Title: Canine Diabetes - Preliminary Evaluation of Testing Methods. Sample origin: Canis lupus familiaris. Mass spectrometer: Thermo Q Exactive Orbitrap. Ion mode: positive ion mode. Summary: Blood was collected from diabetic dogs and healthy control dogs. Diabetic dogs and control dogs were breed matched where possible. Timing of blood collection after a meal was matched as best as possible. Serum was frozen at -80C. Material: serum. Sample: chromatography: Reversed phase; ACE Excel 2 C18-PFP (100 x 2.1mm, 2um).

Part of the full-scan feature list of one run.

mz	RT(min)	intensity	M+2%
286.1027	6.81	3.2e5	-
233.1490	6.81	1.5e5	-
138.0911	6.83	8.0e5	-
231.1698	6.83	4.0e5	-
152.1279	6.83	1.6e5	-
180.1590	6.83	1.5e5	-
117.0909	6.83	9.2e4	-
89.0599	6.83	9.2e4	-
247.1282	6.84	4.2e5	-
210.0756	6.84	1.1e5	-
208.0963	6.85	2.0e5	-
165.1128	6.85	1.3e5	-
152.0704	6.85	1.1e5	-
90.5496	6.85	1.0e5	-
221.0917	6.87	5.3e5	-
122.0963	6.87	3.2e5	-
273.0587	6.88	8.5e5	-
382.1700	6.88	4.9e5	-
137.0456	6.88	4.9e5	-
220.1174	6.88	3.6e5	-
210.1119	6.88	2.3e5	-
137.0959	6.89	7.4e4	-
82.0221	6.91	3.3e5	-
111.0437	6.92	3.1e5	-
129.0547	6.92	2.4e5	-
74.0601	6.92	2.1e5	-
207.0871	6.93	1.3e5	-
83.5169	6.93	1.2e5	-
89.5067	6.94	8.3e5	-
183.0988	6.94	6.6e5	-
165.0543	6.94	4.3e5	-
143.1064	6.94	4.2e5	-
156.0418	6.94	1.7e5	-
229.0691	6.94	1.6e5	-
123.0441	6.94	1.4e5	-
218.9837	6.94	1.0e5	-
125.0960	6.94	9.8e4	-
150.0581	6.94	9.3e4	-
178.0528	6.94	9.2e4	-
156.9657	6.94	8.4e4	-
212.2060	6.96	3.1e5	-
141.8066	6.96	1.8e5	-
91.5237	6.96	1.6e5	-
176.0702	6.96	1.2e5	-
227.1383	6.96	8.0e4	-
189.1018	6.97	8.0e5	-
160.0753	6.97	2.7e5	-
155.5571	6.97	1.7e5	-
261.1436	6.97	1.5e5	-
253.1152	6.97	1.2e5	-
173.1282	6.98	1.0e5	-
224.1275	6.98	7.9e4	-
178.5730	7.00	1.7e5	-
90.5060	7.00	1.3e5	-
140.5518	7.00	1.3e5	-
76.0393	7.00	8.9e4	-
359.1916	7.00	7.8e4	-
178.1222	7.01	4.7e5	-
231.1697	7.01	1.9e5	-
171.1124	7.02	4.5e5	-
134.0444	7.02	2.6e5	-
312.1293	7.03	5.6e5	-
97.5144	7.03	3.2e5	-
336.1066	7.03	2.0e5	-
234.0789	7.03	1.3e5	-
83.5169	7.03	1.3e5	-
146.0596	7.03	8.2e4	-
134.0361	7.05	3.9e5	-
88.0232	7.05	2.8e5	-
129.0547	7.05	2.0e5	-
208.1327	7.05	2.0e5	-
248.1309	7.05	1.0e5	-
122.5280	7.05	8.8e4	-
102.0642	7.05	8.8e4	-
147.0649	7.05	7.5e4	-
239.1482	7.06	8.7e5	-
261.1302	7.06	7.6e5	-
256.1747	7.06	6.4e5	-
284.2060	7.06	2.2e5	-
182.0807	7.07	3.4e5	-
154.0334	7.07	2.4e5	-
223.1071	7.07	2.4e5	-
136.0728	7.07	2.2e5	-
77.9985	7.07	1.6e5	-
304.1496	7.07	7.5e4	-
165.5414	7.09	4.7e5	-
107.0487	7.09	1.3e5	-
135.0438	7.09	9.6e4	-
113.0596	7.10	5.6e5	-
126.0386	7.10	2.6e5	-
142.0861	7.10	2.5e5	-
140.5518	7.10	2.3e5	-
227.1383	7.10	8.7e4	-
72.0808	7.10	8.2e4	-
229.1176	7.11	1.3e5	-
244.1538	7.11	9.2e4	-
172.0964	7.13	5.4e5	-
194.0784	7.13	4.7e5	-
217.1540	7.13	1.1e5	-
247.1282	7.14	6.6e5	-
161.0628	7.14	5.3e5	-
178.0893	7.14	4.9e5	-
91.5237	7.14	1.6e5	-
230.1383	7.14	1.5e5	-
261.1438	7.16	3.7e5	-
158.0961	7.16	3.1e5	-
102.0073	7.16	1.7e5	-
158.0268	7.17	2.0e5	-
90.5032	7.17	1.1e5	-
255.1332	7.18	4.8e5	-
236.0945	7.18	3.4e5	-
275.1094	7.18	1.7e5	-
227.1383	7.18	1.5e5	-
249.1204	7.18	1.4e5	-
212.1387	7.18	8.6e4	-
270.1540	7.18	8.2e4	-
130.0497	7.18	8.0e4	-
253.1277	7.18	7.4e4	-
173.0298	7.20	4.7e5	-
82.0221	7.20	3.9e5	-
231.1697	7.20	3.8e5	-
83.5169	7.20	1.5e5	-
138.0911	7.20	1.1e5	-
152.9468	7.20	1.1e5	-
247.1282	7.21	4.7e5	-
147.0306	7.22	1.6e5	-
133.0885	7.22	8.2e4	-
181.0831	7.23	2.9e5	-
160.0753	7.23	1.4e5	-
203.0909	7.23	1.2e5	-
141.0907	7.24	2.2e5	-
298.0049	7.24	1.1e5	-
79.0178	7.26	5.9e5	-
92.5223	7.26	5.5e5	-
82.0221	7.26	4.0e5	-
196.0964	7.26	1.8e5	-
250.1100	7.26	1.8e5	-
130.5088	7.26	1.3e5	-
144.0806	7.26	1.2e5	-
255.9434	7.26	9.7e4	-
177.1130	7.26	8.4e4	-
192.0685	7.27	4.4e5	-
102.0607	7.27	1.7e5	-
144.0652	7.27	1.1e5	-
141.1020	7.27	7.9e4	-
99.0138	7.29	3.0e5	-
158.1172	7.29	2.3e5	-
244.1538	7.30	1.5e5	-
144.9819	7.31	5.7e5	47
127.0387	7.31	3.1e5	-
103.0367	7.31	1.4e5	-
305.1562	7.33	5.1e5	-
283.1744	7.33	3.6e5	-
73.5316	7.33	9.3e4	-
223.0935	7.34	2.1e5	-
192.1378	7.36	5.4e5	-
83.5168	7.36	1.7e5	-
160.0753	7.36	8.8e4	-
88.5091	7.36	7.7e4	-
232.1537	7.37	4.3e5	-
225.1093	7.37	2.0e5	-
186.0183	7.37	1.6e5	-
175.0473	7.37	1.4e5	-
82.0191	7.37	9.2e4	-
172.0960	7.37	8.7e4	-
302.1953	7.38	6.0e5	-
236.1275	7.38	4.7e5	-
193.9732	7.38	1.2e5	-
222.1482	7.38	9.3e4	-
295.0053	7.40	1.2e5	-
195.0647	7.40	1.1e5	-
174.0911	7.40	7.9e4	-
367.1490	7.42	4.5e5	-
258.1694	7.42	2.1e5	-
90.9766	7.42	1.6e5	-
98.0135	7.42	1.4e5	-
195.1123	7.42	9.4e4	-
143.0728	7.43	8.4e5	-
144.0806	7.43	6.8e5	-
197.1280	7.43	4.4e5	-
160.0753	7.43	3.9e5	-
189.5248	7.43	3.6e5	-
180.5193	7.43	3.5e5	-
262.0138	7.43	3.2e5	-
201.0327	7.43	2.6e5	-
185.1280	7.43	1.2e5	-
224.0676	7.44	7.8e5	-
314.1800	7.44	2.0e5	-
319.1355	7.44	1.2e5	-
126.0568	7.44	1.0e5	-
231.1698	7.45	3.9e5	-
152.0359	7.47	8.2e5	-
136.1119	7.47	3.7e5	-
206.0444	7.47	2.2e5	-
172.1329	7.47	8.5e4	-
182.1149	7.47	7.3e4	-
132.0806	7.48	7.6e5	-
204.1225	7.48	2.5e5	-
82.0191	7.48	9.4e4	-
179.0676	7.50	1.6e5	-
170.0807	7.51	1.4e5	-
90.5488	7.51	1.2e5	-
281.1128	7.51	1.2e5	-
183.1125	7.53	4.4e5	-
349.1823	7.53	3.2e5	-
73.0648	7.53	2.4e5	-
166.1435	7.53	2.3e5	-
102.0611	7.53	2.2e5	-
194.1746	7.53	2.2e5	-
243.1822	7.53	2.1e5	-
117.0908	7.53	2.1e5	-
90.5067	7.53	1.5e5	-
180.0991	7.54	5.3e5	-
158.1173	7.54	2.9e5	-
210.0755	7.54	9.0e4	-
116.1067	7.55	7.9e4	-
123.5542	7.55	7.9e4	-
296.1597	7.56	1.5e5	-
128.0489	7.56	1.4e5	-
150.1204	7.56	1.4e5	-
248.0040	7.56	1.2e5	-
156.1016	7.56	9.9e4	-
224.0911	7.58	6.9e5	-
131.1065	7.58	2.4e5	-
152.0358	7.58	2.4e5	-
147.0630	7.58	1.6e5	-
171.0650	7.58	1.0e5	-
267.1332	7.58	8.8e4	-
82.0221	7.59	4.7e5	-
109.0223	7.59	4.4e5	-
135.0620	7.59	1.4e5	-
123.0402	7.59	1.0e5	-
104.5319	7.59	9.6e4	-
211.1071	7.60	2.3e5	-
83.5169	7.60	1.8e5	-
155.1176	7.60	1.6e5	-
79.0178	7.61	6.8e5	-
115.0500	7.61	8.9e4	-
162.1097	7.62	6.0e5	-
134.0930	7.62	2.7e5	-
89.0379	7.62	2.2e5	-
221.0924	7.63	9.8e5	-
170.0602	7.63	8.1e5	-
243.0528	7.63	8.0e5	-
115.0533	7.63	6.7e5	-
203.0827	7.63	5.6e5	-
151.5441	7.63	5.5e5	-
204.0904	7.63	5.0e5	-
447.1316	7.63	4.4e5	-
249.0598	7.63	4.1e5	-
190.0834	7.63	4.0e5	-
224.0702	7.63	3.8e5	-
142.0650	7.63	3.8e5	-
157.0758	7.63	3.5e5	-
142.5388	7.63	3.2e5	-
651.2229	7.63	3.1e5	-
77.0381	7.63	2.8e5	-
163.0949	7.63	1.7e5	-
173.0705	7.63	1.2e5	-
91.0538	7.63	1.1e5	-
120.0443	7.64	9.6e5	-
88.0232	7.64	2.9e5	-
158.0593	7.64	2.4e5	-
305.0208	7.64	1.6e5	-
84.0575	7.64	1.4e5	-
175.0870	7.64	1.4e5	-
111.5407	7.66	6.6e5	-
108.5363	7.66	1.9e5	-
185.1283	7.67	5.3e5	-
215.1248	7.67	3.0e5	-
265.1545	7.67	1.7e5	-
125.0595	7.67	1.1e5	-
135.0621	7.67	7.6e4	-
171.9926	7.68	6.1e5	-
154.9899	7.68	4.5e5	-
124.0756	7.68	2.5e5	-
144.0435	7.68	1.3e5	-
155.5283	7.68	1.3e5	-
164.5337	7.68	1.1e5	-
162.0547	7.68	1.1e5	-
388.2531	7.70	9.4e5	-
264.1418	7.70	3.8e5	-
393.2085	7.71	1.6e5	-
73.5316	7.71	1.2e5	-
195.1124	7.71	9.2e4	-
137.9873	7.71	7.4e4	-
143.1064	7.71	7.4e4	-
91.0242	7.72	2.7e5	-
243.1822	7.72	2.6e5	-
102.0056	7.72	2.1e5	-
174.1122	7.74	8.4e5	-
111.1166	7.74	4.2e5	-
130.5088	7.74	1.6e5	-
130.0078	7.74	8.6e4	-
147.5595	7.74	7.4e4	-
90.5059	7.75	1.4e5	-
267.1797	7.76	1.0e5	-
223.0936	7.76	1.0e5	-
289.1618	7.76	8.9e4	-
218.9838	7.76	8.9e4	-
83.5169	7.78	2.0e5	-
172.9561	7.78	1.3e5	-
90.5483	7.78	1.2e5	-
253.1404	7.78	9.3e4	-
115.0753	7.79	8.4e5	-
98.9842	7.79	2.6e5	-
158.0961	7.81	6.9e5	-
97.9913	7.81	5.2e5	-
175.1074	7.81	1.8e5	-
279.6854	7.81	1.6e5	-
221.1693	7.81	1.5e5	-
250.0526	7.81	1.3e5	-
90.0086	7.81	7.5e4	-
244.1538	7.84	2.7e5	-
127.0753	7.84	1.4e5	-
216.1014	7.85	8.1e5	-
432.2796	7.85	6.9e5	-
141.0438	7.85	1.3e5	-
437.2349	7.85	9.5e4	-
91.5045	7.85	8.2e4	-
185.1281	7.87	8.9e5	-
209.0780	7.87	2.8e5	-
169.0857	7.87	2.4e5	-
267.1195	7.87	2.3e5	-
232.1536	7.87	9.1e4	-
227.1273	7.87	8.9e4	-
204.0652	7.88	3.2e5	-
190.1435	7.88	3.1e5	-
168.5619	7.88	2.9e5	-
172.0963	7.88	2.0e5	-
160.0966	7.88	1.9e5	-
204.1225	7.88	1.7e5	-
183.1012	7.88	1.5e5	-
223.0935	7.88	1.2e5	-
152.9469	7.88	1.1e5	-
140.5517	7.88	9.3e4	-
255.9433	7.89	1.0e5	-
281.1355	7.89	8.2e4	-
341.1562	7.89	8.0e4	-
83.5169	7.91	1.9e5	-
227.9822	7.91	7.3e4	-
208.0599	7.92	8.4e5	-
164.5337	7.92	3.3e5	-
167.0698	7.92	1.2e5	-
156.9658	7.92	7.6e4	-
245.1854	7.93	9.8e5	-
219.1123	7.93	3.7e5	-
73.5316	7.94	1.3e5	-
265.1178	7.96	1.7e5	-
90.5027	7.96	1.1e5	-
328.2321	7.96	1.1e5	-
192.1048	7.97	4.8e5	-
160.1328	7.97	1.5e5	-
305.0947	7.98	7.1e5	-
90.5068	7.98	1.6e5	-
337.0885	7.98	1.6e5	-
224.0405	7.98	1.1e5	-
245.0915	7.98	8.4e4	-
377.1448	7.99	4.2e5	-
321.0898	7.99	2.2e5	-
83.5169	7.99	2.1e5	-
144.0806	7.99	1.0e5	-
90.0085	7.99	9.1e4	-
136.1119	8.01	2.2e5	-
199.0941	8.01	9.7e4	-
155.1175	8.02	4.3e5	-
267.1198	8.02	2.6e5	-
227.1272	8.02	1.1e5	-
82.0191	8.02	1.1e5	-
94.5210	8.02	7.7e4	-
97.5337	8.02	7.6e4	-
278.1381	8.04	1.7e5	-
77.9985	8.04	1.6e5	-
197.0781	8.04	1.6e5	-
239.0886	8.04	1.1e5	-
275.1051	8.04	8.9e4	-
128.1068	8.05	7.4e5	-
82.0221	8.05	5.4e5	-
147.5596	8.05	4.1e5	-
156.1017	8.05	3.7e5	-
204.0684	8.05	2.3e5	-
132.1017	8.05	2.2e5	-
149.0231	8.06	2.6e5	-
144.0203	8.06	1.3e5	-
90.5500	8.06	7.3e4	-
79.0178	8.08	3.9e5	-
90.5067	8.08	1.5e5	-
253.1403	8.08	1.2e5	-
73.5317	8.08	9.9e4	-
309.1300	8.08	8.6e4	-
247.1656	8.08	7.8e4	-
275.1380	8.09	4.5e5	-
245.1854	8.09	4.4e5	-
140.5517	8.09	2.4e5	-
269.1354	8.09	1.7e5	-
271.1147	8.09	8.2e4	-
146.0929	8.10	6.1e5	-
160.0965	8.10	5.3e5	-
169.0518	8.10	3.4e5	-
520.3322	8.10	2.8e5	-
